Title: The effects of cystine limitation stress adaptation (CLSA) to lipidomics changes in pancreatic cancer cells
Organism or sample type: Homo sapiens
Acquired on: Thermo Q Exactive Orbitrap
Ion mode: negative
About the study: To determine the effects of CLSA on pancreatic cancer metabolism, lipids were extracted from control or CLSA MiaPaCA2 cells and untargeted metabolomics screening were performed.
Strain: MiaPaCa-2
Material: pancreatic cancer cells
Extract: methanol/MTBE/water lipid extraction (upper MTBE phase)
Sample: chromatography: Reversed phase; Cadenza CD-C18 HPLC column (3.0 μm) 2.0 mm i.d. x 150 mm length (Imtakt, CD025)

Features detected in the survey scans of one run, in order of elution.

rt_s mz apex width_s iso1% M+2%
494 563.2727 6.8e4 61 - -
494 406.1361 5.9e4 63 - -
494 473.1659 4.9e4 34 - -
496 418.2819 3.8e5 21 27 -
496 391.2629 3.3e5 21 - -
496 506.3259 1.3e5 20 - -
496 553.2502 1.1e5 38 - -
496 533.2237 1.0e5 53 - -
496 429.2839 9.1e4 13 - -
496 331.1768 7.9e4 45 - -
496 445.1719 7.9e4 38 - -
496 289.1661 7.2e4 11 - -
496 492.2093 7.1e4 25 - -
496 523.2398 6.7e4 38 - -
496 349.1874 6.5e4 65 - -
496 365.1464 5.1e4 91 - -
499 401.1823 1.6e5 73 - -
499 393.2595 8.7e4 21 - -
499 475.1816 8.6e4 16 - -
499 567.2677 7.9e4 21 - -
499 346.1596 6.4e4 33 - -
499 277.1448 6.1e4 27 - -
499 381.1775 5.6e4 16 - -
499 565.2884 5.6e4 23 - -
499 424.1826 5.5e4 48 - -
501 548.2968 1.8e5 18 - -
501 329.2492 1.4e5 17 - -
501 503.2137 8.6e4 16 - -
501 311.9750 7.3e4 59 - -
501 517.2294 7.1e4 43 - -
501 176.8442 6.9e4 41 - -
501 172.0989 6.9e4 50 - -
501 519.2087 6.9e4 16 - -
501 444.9735 6.6e4 34 - -
501 351.1665 6.1e4 28 - -
501 297.0986 6.0e4 21 - -
503 355.0205 1.3e5 26 - -
503 291.1089 1.1e5 21 - -
503 435.2244 9.6e4 18 - -
503 287.0776 7.3e4 61 - -
503 246.1067 6.8e4 31 - -
503 555.2677 6.4e4 23 - -
503 399.1663 6.2e4 21 - -
503 453.1986 5.7e4 67 - -
505 427.3073 2.7e5 16 26 -
505 447.1501 6.9e4 16 - -
505 621.2796 6.4e4 25 - -
505 498.2201 5.9e4 16 - -
505 248.0860 5.8e4 67 - -
505 293.1762 5.3e4 25 - -
508 457.3179 3.5e5 21 28 -
508 178.9786 1.3e5 60 - -
508 447.0968 6.2e4 21 - -
508 425.1591 5.3e4 12 - -
511 144.0676 1.0e5 23 - -
511 260.9163 9.8e4 74 - -
511 386.1408 9.0e4 16 - -
511 427.2861 7.2e4 16 - -
511 362.1548 7.0e4 19 - -
511 429.2137 6.0e4 13 - -
511 505.1385 5.8e4 31 - -
511 396.8919 5.4e4 21 - -
513 255.2333 6.6e4 35 - -
513 241.1815 5.6e4 25 - -
513 445.1339 5.4e4 21 - -
513 366.1411 5.3e4 25 - -
515 249.9784 4.2e5 14 - -
515 190.9293 3.3e5 14 - -
515 207.9319 2.0e5 13 - -
518 355.2649 9.1e4 15 - -
518 241.9968 5.7e4 31 - -
518 552.3845 5.6e4 18 - -
518 561.1658 5.4e4 23 - -
519 477.2864 9.2e4 19 - -
519 497.2243 5.6e4 64 - -
519 361.1144 5.0e4 20 - -
519 323.1352 4.9e4 24 - -
522 349.2424 3.3e5 21 24 -
522 438.1623 5.2e4 28 - -
524 328.9042 8.2e4 29 - -
526 160.9364 6.8e4 29 - -
526 344.2444 6.4e4 8 - -
526 349.0133 5.9e4 50 - -
526 271.1552 5.1e4 91 - -
528 219.1032 6.8e4 52 - -
528 233.0671 6.5e4 45 - -
528 221.0673 6.1e4 36 - -
529 190.0155 6.5e4 18 - -
529 495.2451 4.8e4 23 - -
532 327.2546 1.1e5 20 - -
532 174.0861 5.9e4 35 - -
533 420.1517 6.2e4 48 - -
533 172.0706 5.3e4 16 - -
536 385.2966 7.9e4 13 - -
537 265.9508 5.4e4 23 - -
537 429.2134 4.9e4 39 - -
537 529.2296 4.8e4 12 - -
542 166.0518 5.5e4 47 - -
542 472.8827 5.4e4 42 - -
544 299.2595 3.4e5 18 21 -
544 459.1876 8.5e4 28 - -
544 245.1398 7.7e4 28 - -
544 445.1338 5.8e4 13 - -
544 424.1831 5.5e4 20 - -
544 258.0385 4.9e4 43 - -
547 471.3335 1.1e5 32 32 -
547 450.1623 6.5e4 15 - -
547 469.0298 5.9e4 58 - -
547 357.1188 5.7e4 31 - -
547 584.2577 5.3e4 16 - -
547 403.1235 5.2e4 74 - -
547 153.0567 5.1e4 35 - -
547 227.1660 5.1e4 16 - -
549 399.1665 4.8e4 16 - -
551 385.1124 9.0e4 28 - -
551 256.9554 5.0e4 22 - -
556 162.0206 5.2e4 97 - -
556 211.0619 4.9e4 65 - -
558 156.9819 8.8e4 28 - -
558 165.0565 5.3e4 39 - -
558 222.9841 4.9e4 55 - -
560 457.3168 4.8e4 9 - -
563 150.0570 5.3e4 64 - -
563 485.0014 5.1e4 26 - -
563 259.1551 4.8e4 13 - -
565 946.3562 1.1e5 21 71 -
565 401.1073 8.3e4 44 - -
565 297.1349 5.7e4 19 - -
565 566.2480 5.1e4 36 - -
566 547.2015 4.9e4 12 - -
566 434.1669 4.8e4 12 - -
568 361.2389 2.2e5 21 24 -
570 459.1495 9.4e4 67 - -
575 455.0145 5.3e4 54 - -
575 304.1123 5.2e4 36 - -
575 390.1408 5.0e4 41 - -
575 451.2194 4.9e4 60 - -
575 619.2630 4.9e4 11 - -
577 153.0203 4.8e4 64 - -
580 338.1099 5.4e4 49 - -
580 453.1988 4.8e4 15 - -
581 190.9292 5.9e5 11 - -
581 207.9319 3.4e5 15 - -
581 206.9736 2.5e5 29 - -
581 189.9324 2.1e5 11 - -
581 436.1819 1.4e5 45 - -
581 415.3071 8.6e4 15 - -
584 554.3847 4.2e5 17 28 -
584 471.1869 6.0e4 23 - -
584 153.0567 5.9e4 57 - -
584 465.0187 5.2e4 34 - -
584 264.9917 5.0e4 36 - -
584 583.0406 4.9e4 26 - -
588 183.1034 6.3e4 18 - -
588 561.2196 5.9e4 29 - -
588 529.2292 5.8e4 51 - -
588 159.0084 5.4e4 21 - -
588 471.3332 5.3e4 21 - -
588 623.2955 5.2e4 32 - -
588 365.1463 5.0e4 17 - -
588 600.2906 4.8e4 13 - -
589 186.0861 5.4e4 66 - -
592 305.2490 2.2e5 17 - -
592 487.1810 7.3e4 67 - -
592 191.9472 6.0e4 29 - -
592 247.0011 5.6e4 29 - -
594 485.3489 2.0e5 17 31 -
594 464.2230 4.8e4 13 - -
595 331.2648 3.7e5 15 28 -
595 578.3496 3.4e5 17 30 -
595 561.3598 3.1e5 15 34 -
595 532.3023 9.2e4 16 - -
595 551.3288 8.0e4 13 - -
595 629.3485 6.2e4 13 - -
595 415.1981 6.1e4 62 - -
595 255.2332 5.5e4 60 - -
598 377.2703 9.4e4 13 - -
598 554.2487 7.2e4 15 - -
598 447.1500 5.8e4 27 - -
600 587.3752 3.4e5 15 38 -
600 145.9246 7.6e4 38 - -
600 551.2342 5.3e4 22 - -
600 497.2244 5.0e4 13 - -
602 604.3651 3.1e5 17 44 -
602 577.3463 9.2e4 17 - -
602 525.3798 8.4e4 33 - -
602 655.3637 8.0e4 11 - -
602 163.0410 7.5e4 39 - -
602 281.0258 5.9e4 9 - -
602 609.2792 5.4e4 39 - -
602 485.0015 5.3e4 30 - -
602 281.2489 4.9e4 26 - -
604 423.2793 1.1e5 15 - -
604 479.3034 6.1e4 14 - -
604 172.0989 5.4e4 17 - -
604 515.2129 4.8e4 16 - -
606 150.0028 7.6e4 36 - -
606 383.3172 6.8e4 16 - -
606 333.0185 6.1e4 79 - -
606 186.1143 5.7e4 48 - -
606 211.0619 5.3e4 18 - -
609 283.2646 6.5e4 27 - -
609 565.2880 4.9e4 31 - -
611 299.2596 3.2e5 16 21 -
611 341.2704 9.4e4 17 - -
611 233.0671 6.8e4 30 - -
611 501.1969 5.8e4 23 - -
611 391.0018 5.6e4 58 - -
611 419.0329 5.5e4 46 - -
611 239.0153 5.1e4 21 - -
611 189.9219 5.1e4 25 - -
611 274.9962 4.8e4 29 - -
614 327.2545 1.9e5 19 - -
614 241.9968 5.0e4 22 - -
614 501.0366 4.8e4 25 - -
616 371.0966 8.9e4 19 - -
616 534.3179 7.3e4 12 - -
616 279.1088 5.5e4 34 - -
618 227.0545 5.2e4 25 - -
618 230.0288 4.9e4 27 - -
621 655.1617 6.4e4 9 - -
621 160.9364 5.4e4 14 - -
623 372.3126 2.5e5 14 28 -
623 479.3385 7.8e4 12 - -
625 207.9319 1.3e5 10 - -
625 389.3027 9.8e4 12 - -
625 299.9195 9.1e4 17 - -
625 328.9041 7.0e4 12 - -
625 186.0860 5.5e4 18 - -
625 369.0363 5.2e4 16 - -
627 437.0237 8.7e4 77 - -
627 333.9387 8.1e4 9 - -
627 423.0081 6.1e4 11 - -
627 447.0281 5.4e4 21 - -
627 257.0059 5.3e4 21 - -
627 227.1659 4.9e4 12 - -
630 362.1547 9.0e4 24 - -
630 378.9189 9.0e4 43 - -
630 289.0118 6.4e4 9 - -
630 162.0206 5.1e4 12 - -
631 287.1503 1.3e5 37 - -
631 219.0880 1.2e5 19 - -
631 528.2299 9.4e4 30 - -
631 471.1872 8.8e4 16 - -
631 306.1280 8.8e4 32 - -
631 579.2671 8.7e4 27 - -
631 517.2293 8.4e4 21 - -
631 301.1660 8.3e4 33 - -
631 255.1969 8.1e4 30 - -
631 225.1138 8.0e4 79 - -
631 461.1664 7.7e4 61 - -
631 575.2724 7.5e4 37 - -
631 621.2789 7.4e4 36 - -
631 337.1509 6.8e4 29 - -
634 331.1404 4.7e5 25 - -
634 403.1619 2.8e5 30 - -
634 535.2395 2.3e5 15 - -
634 450.1985 1.9e5 15 - -
634 321.1197 1.8e5 33 - -
634 406.1363 1.8e5 14 - -
634 332.9224 1.6e5 22 - -
634 301.0932 1.6e5 28 - -
634 470.1889 1.6e5 16 - -
634 322.1147 1.4e5 17 - -
634 405.2137 1.4e5 20 - -
634 505.1918 1.3e5 17 - -
634 567.2677 1.1e5 18 - -
634 205.0724 1.1e5 48 - -
634 232.9449 8.9e4 42 - -
634 538.2522 8.6e4 20 - -
634 478.1937 8.3e4 35 - -
634 623.2954 8.1e4 30 - -
634 413.1824 7.9e4 15 - -
634 507.2452 7.8e4 16 - -
634 393.1411 7.6e4 24 - -
634 415.1967 7.0e4 42 - -
634 313.2389 6.6e4 27 - -
634 211.1346 6.1e4 36 - -
634 449.1667 6.0e4 85 - -
634 317.0882 5.8e4 40 - -
638 452.1779 6.0e5 18 - -
638 407.1930 5.9e5 16 - -
638 403.1983 5.3e5 18 18 -
638 316.9484 5.3e5 20 - -
638 347.1354 4.9e5 25 - -
638 408.1516 4.9e5 18 - -
638 317.1611 4.8e5 18 - -
638 477.2349 4.6e5 18 - -
638 417.1776 4.5e5 20 - -
638 359.1718 4.3e5 18 - -
638 187.0619 4.0e5 28 - -
638 159.9766 4.0e5 24 - -
638 521.2608 3.9e5 18 - -
638 537.2558 3.9e5 20 - -
638 391.1982 3.7e5 20 - -
638 204.9738 3.6e5 18 - -
638 610.3936 3.6e5 13 - -
638 389.1825 3.5e5 28 - -
638 378.1408 3.5e5 18 - -
638 334.1149 3.4e5 16 - -
638 350.1098 3.4e5 20 - -
638 447.1880 3.3e5 22 - -
638 447.2242 3.3e5 18 - -
638 203.0569 3.3e5 20 - -
638 461.2036 3.3e5 28 - -
638 227.0931 3.3e5 31 - -
638 377.1460 3.2e5 28 - -
638 400.1566 3.2e5 20 23 -
638 433.2088 3.1e5 20 - -
638 373.1511 3.1e5 18 - -
638 392.1558 3.0e5 18 - -
638 189.0413 3.0e5 16 - -
638 213.1139 3.0e5 45 - -
638 493.2300 3.0e5 28 - -
638 315.1091 3.0e5 23 - -
638 169.0515 3.0e5 24 - -
638 364.1253 2.9e5 16 - -
638 215.0568 2.9e5 20 - -
638 229.0722 2.9e5 18 - -
638 352.1254 2.8e5 22 - -
638 347.1716 2.8e5 22 - -
638 454.1939 2.8e5 18 - -
638 475.2192 2.7e5 30 - -
638 217.0723 2.7e5 20 - -
638 245.0669 2.7e5 15 - -
638 349.1510 2.7e5 23 - -
638 445.2087 2.7e5 23 - -
638 329.1611 2.6e5 22 - -
638 509.2248 2.6e5 23 - -
638 431.2295 2.5e5 16 - -
638 380.1567 2.5e5 16 - -
638 336.1306 2.4e5 16 - -
638 175.0620 2.4e5 20 - -
638 465.2345 2.4e5 19 - -
638 421.1724 2.4e5 18 - -
638 422.1673 2.4e5 13 - -
638 440.1781 2.4e5 15 - -
638 499.3647 2.4e5 19 - -
638 477.1984 2.4e5 20 - -
638 335.1352 2.3e5 33 - -
638 496.2041 2.3e5 19 - -
638 473.2828 2.3e5 13 - -
638 431.1933 2.3e5 22 - -
638 156.9819 2.3e5 13 - -
638 459.2243 2.2e5 13 - -
638 343.1767 2.2e5 16 - -
638 481.2300 2.2e5 18 - -
638 468.1732 2.2e5 18 - -
638 343.1404 2.2e5 25 - -
638 220.9686 2.1e5 20 - -
638 510.2196 2.1e5 20 - -
638 271.0825 2.1e5 25 - -
638 526.2145 2.1e5 15 - -
638 533.2603 2.1e5 24 - -
638 451.1827 2.1e5 25 - -
638 421.2089 2.1e5 15 - -
638 424.1831 2.1e5 16 - -
638 438.1624 2.0e5 13 - -
638 373.1873 2.0e5 24 - -
638 417.2136 2.0e5 18 - -
638 320.0991 1.9e5 13 - -
638 549.2552 1.9e5 29 - -
638 476.8768 1.9e5 23 - -
638 482.1883 1.9e5 15 - -
638 423.1878 1.9e5 17 - -
638 307.0958 1.9e5 13 - -
638 437.2034 1.8e5 20 - -
638 450.1624 1.8e5 15 - -
638 159.0308 1.8e5 13 - -
638 365.1824 1.8e5 13 - -
638 464.1780 1.8e5 22 - -
638 492.2097 1.8e5 21 - -
638 363.1304 1.8e5 13 - -
638 338.1099 1.8e5 13 - -
638 554.2482 1.8e5 19 - -
638 393.1774 1.7e5 24 - -
638 429.1773 1.7e5 20 - -
638 291.1452 1.6e5 30 - -
638 461.2399 1.6e5 25 - -
638 371.1716 1.6e5 23 - -
638 605.2833 1.6e5 19 - -
638 435.2246 1.5e5 13 - -
638 503.2500 1.5e5 17 - -
638 380.1207 1.5e5 13 - -
638 494.1885 1.0e5 24 - -
638 522.2198 9.6e4 23 - -
638 362.1101 9.3e4 13 - -
638 357.1192 8.5e4 15 - -
638 336.0941 8.1e4 17 - -
638 501.2347 7.6e4 22 - -
638 297.1348 7.6e4 32 - -
638 348.1302 7.5e4 19 - -
638 538.2148 7.4e4 14 - -
638 665.3053 7.4e4 27 - -
638 349.0134 7.3e4 30 - -
638 379.1981 6.9e4 20 - -
638 274.1379 6.8e4 44 - -
638 339.2912 6.4e4 24 - -
638 473.2398 6.2e4 30 - -
638 495.2451 6.1e4 36 - -
